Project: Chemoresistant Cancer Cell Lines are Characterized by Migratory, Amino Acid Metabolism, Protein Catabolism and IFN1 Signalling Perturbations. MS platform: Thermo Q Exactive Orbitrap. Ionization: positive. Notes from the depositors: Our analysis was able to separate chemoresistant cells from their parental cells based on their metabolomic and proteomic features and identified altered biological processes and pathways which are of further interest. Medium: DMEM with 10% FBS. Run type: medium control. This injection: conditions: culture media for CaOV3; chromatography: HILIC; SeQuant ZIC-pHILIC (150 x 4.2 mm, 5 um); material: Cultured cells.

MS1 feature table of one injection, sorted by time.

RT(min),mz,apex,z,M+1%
14.92,146.1798,7.4e5,-,-
14.92,672.9083,7.0e5,-,-
14.92,538.7052,6.7e5,-,-
14.94,436.8839,3.8e6,-,-
14.94,130.0328,3.6e6,-,-
14.94,434.8869,3.0e6,-,-
14.94,130.0683,3.0e6,-,-
14.94,438.8812,2.6e6,-,-
14.94,130.0366,2.0e6,-,-
14.94,616.9466,1.9e6,-,-
14.94,754.7009,1.3e6,-,-
14.94,745.7562,1.1e6,-,-
14.94,656.7052,1.1e6,-,-
14.94,763.5801,9.9e5,-,-
14.94,596.7499,9.7e5,-,-
14.94,730.6677,9.4e5,-,-
14.94,138.9011,8.3e5,-,-
14.94,746.7896,8.2e5,-,-
14.94,850.7762,7.0e5,-,-
14.95,380.9223,3.8e6,-,-
14.95,487.0207,2.1e6,-,-
14.95,556.7956,1.4e6,-,-
14.95,558.9889,1.1e6,-,-
14.95,674.9050,9.8e5,-,-
14.95,522.8647,9.6e5,-,-
14.95,85.0522,7.4e5,-,-
14.97,322.9638,2.2e6,-,-
14.97,263.0083,1.8e6,-,-
14.97,614.7546,1.8e6,-,-
14.97,614.9492,1.7e6,-,-
14.97,604.9350,1.7e6,-,-
14.97,600.7441,1.6e6,-,-
14.97,520.8668,1.6e6,-,-
14.97,734.8585,1.6e6,-,-
14.97,489.0183,1.5e6,-,-
14.97,136.0639,1.5e6,-,-
14.97,371.1034,1.5e6,-,-
14.97,501.0308,1.4e6,-,-
14.97,518.8696,1.3e6,-,-
14.97,732.8642,1.2e6,-,-
14.97,475.0086,1.1e6,-,-
14.97,458.8655,1.1e6,-,-
14.97,716.6613,9.8e5,-,-
14.97,431.0599,9.8e5,-,-
14.97,330.9367,9.2e5,-,-
14.97,790.8203,8.9e5,-,-
14.97,730.8686,8.6e5,-,-
14.97,666.7208,8.5e5,-,-
14.97,676.9014,8.2e5,-,-
14.98,610.7597,3.1e6,-,-
14.98,152.0317,2.8e6,-,-
14.98,612.7575,2.6e6,-,-
14.98,550.8045,2.3e6,-,-
14.98,213.0221,2.0e6,-,-
14.98,499.0334,1.7e6,-,-
14.98,546.9772,1.7e6,-,-
14.98,544.9798,1.5e6,-,-
14.98,417.0497,1.4e6,-,-
14.98,890.5340,1.1e6,-,-
14.98,892.5324,1.1e6,-,-
14.98,780.8026,1.1e6,-,-
14.98,606.9322,9.9e5,-,-
14.98,662.8934,9.5e5,-,-
14.98,604.8489,9.4e5,-,-
14.98,477.0056,8.4e5,-,-
14.98,780.7189,7.5e5,-,-
15.00,429.0624,2.8e6,-,-
15.00,484.8275,2.7e6,-,-
15.00,480.8338,2.5e6,-,-
15.00,131.0473,2.2e6,-,-
15.00,777.4853,2.1e6,-,-
15.00,426.8686,1.9e6,-,-
15.00,538.7918,1.3e6,-,-
15.00,160.1331,1.2e6,-,-
15.00,337.1095,1.1e6,-,-
15.00,354.9626,1.0e6,-,-
15.00,658.7026,9.0e5,-,-
15.00,720.8510,8.8e5,-,-
15.00,660.7008,8.8e5,-,-
15.00,722.8471,8.5e5,-,-
15.00,390.9395,7.9e5,-,-
15.00,868.5495,7.8e5,-,-
15.00,870.5460,7.0e5,-,-
15.01,151.0477,3.9e6,-,-
15.01,422.8746,3.1e6,-,-
15.01,270.9808,2.8e6,-,-
15.01,540.7895,2.4e6,-,-
15.01,359.0914,2.0e6,-,-
15.01,542.7864,1.9e6,-,-
15.01,368.9100,1.9e6,-,-
15.01,602.9378,1.7e6,-,-
15.01,85.0478,1.1e6,-,-
15.01,130.0871,1.1e6,-,-
15.01,486.8246,9.8e5,-,-
15.01,532.9675,8.5e5,-,-
15.01,508.8538,8.3e5,-,-
15.01,836.7667,8.2e5,-,-
15.01,419.0467,7.3e5,-,-
15.03,328.9392,1.2e6,-,-
15.03,544.7838,1.2e6,-,-
15.03,578.8249,1.0e6,-,-
15.03,310.9518,9.7e5,-,-
15.03,844.5885,8.2e5,-,-
15.03,836.6803,8.1e5,-,-
15.03,172.0799,8.0e5,-,-
15.03,170.0554,7.3e5,-,-
15.03,253.0144,7.1e5,-,-
15.03,886.5354,6.7e5,-,-
15.04,271.9649,2.2e6,-,-
15.04,598.7477,1.6e6,-,-
15.04,249.9827,1.2e6,-,-
15.04,773.4919,1.1e6,-,-
15.04,213.0486,9.8e5,-,-
15.04,396.2178,8.8e5,-,-
15.04,272.9781,8.3e5,-,-
15.04,388.8943,8.3e5,-,-
15.04,495.8460,8.2e5,-,-
15.04,566.8119,8.1e5,-,-
15.04,888.5357,7.4e5,-,-
15.04,448.8984,6.8e5,-,-
15.06,192.0245,2.9e6,-,-
15.06,214.0064,2.4e6,-,-
15.06,154.0743,1.6e6,-,-
15.06,602.7414,1.0e6,-,-
15.06,447.8374,6.9e5,-,-
15.07,858.5143,1.0e6,-,-
15.07,273.9618,9.4e5,-,-
15.07,387.8815,7.1e5,-,-
15.07,412.9214,7.0e5,-,-
15.09,329.9236,8.4e5,-,-
15.12,147.9831,7.4e5,-,-
15.12,128.9431,7.2e5,-,-
15.15,133.0649,6.8e5,-,-
15.18,244.2021,1.5e6,-,-
15.18,860.5128,8.0e5,-,-
15.19,141.1136,7.1e5,-,-
15.21,398.3251,3.3e6,2,42
15.21,444.7705,2.0e6,-,-
15.21,265.8857,1.1e6,3,38
15.21,203.1140,8.0e5,-,-
15.21,580.7996,7.7e5,-,-
15.22,794.6453,1.1e6,-,-
15.22,586.7110,8.1e5,-,-
15.22,122.0906,7.7e5,-,-
15.24,104.0708,3.4e6,-,-
15.24,386.8115,2.7e6,-,-
15.24,409.3158,1.2e6,2,48
15.24,404.7746,1.1e6,-,-
15.24,199.1280,1.0e6,-,-
15.24,498.8156,1.0e6,-,-
15.24,276.7279,7.0e5,-,-
15.24,790.6508,6.7e5,-,-
15.24,820.6692,6.6e5,-,-
15.24,928.6756,6.5e5,-,-
15.25,532.7946,1.8e6,-,-
15.25,227.1140,1.5e6,-,-
15.25,438.8590,1.3e6,-,-
15.25,792.6485,1.2e6,-,-
15.25,884.5415,1.0e6,-,-
15.25,740.6021,9.9e5,-,-
15.25,590.7054,9.7e5,-,-
15.25,646.6666,9.6e5,-,-
15.25,562.6844,9.3e5,-,-
15.25,584.8416,8.5e5,-,-
15.25,288.8574,8.4e5,-,-
15.25,700.7583,6.9e5,-,-
15.27,402.7776,2.1e6,-,-
15.27,412.8352,2.0e6,-,-
15.27,390.8276,1.3e6,-,-
15.27,318.9001,1.3e6,-,-
15.27,496.8181,1.2e6,-,-
15.27,528.7532,1.2e6,-,-
15.27,392.8245,1.2e6,-,-
15.27,448.7627,1.0e6,-,-
15.27,818.6729,1.0e6,-,-
15.27,412.7883,9.6e5,-,-
15.27,252.9284,8.0e5,-,-
15.27,502.8572,7.4e5,-,-
15.27,522.8417,7.0e5,-,-
15.29,344.8184,2.7e6,-,-
15.29,408.7934,2.5e6,-,-
15.29,390.8533,2.4e6,-,-
15.29,590.7527,1.6e6,-,-
15.29,212.9360,1.6e6,-,-
15.29,676.7323,1.5e6,-,-
15.29,558.8175,1.3e6,-,-
15.29,734.6919,1.3e6,-,-
15.29,538.7050,1.3e6,-,-
15.29,510.7664,1.3e6,-,-
15.29,684.6405,1.2e6,-,-
15.29,146.1653,1.2e6,-,-
15.29,416.8769,1.1e6,-,-
15.29,588.7073,1.1e6,-,-
15.29,850.6067,1.1e6,-,-
15.29,502.7290,1.0e6,-,-
15.29,128.9614,9.8e5,-,-
15.29,556.7739,9.8e5,-,-
15.29,642.8002,9.6e5,-,-
15.29,532.7484,8.3e5,-,-
15.29,628.6784,7.1e5,-,-
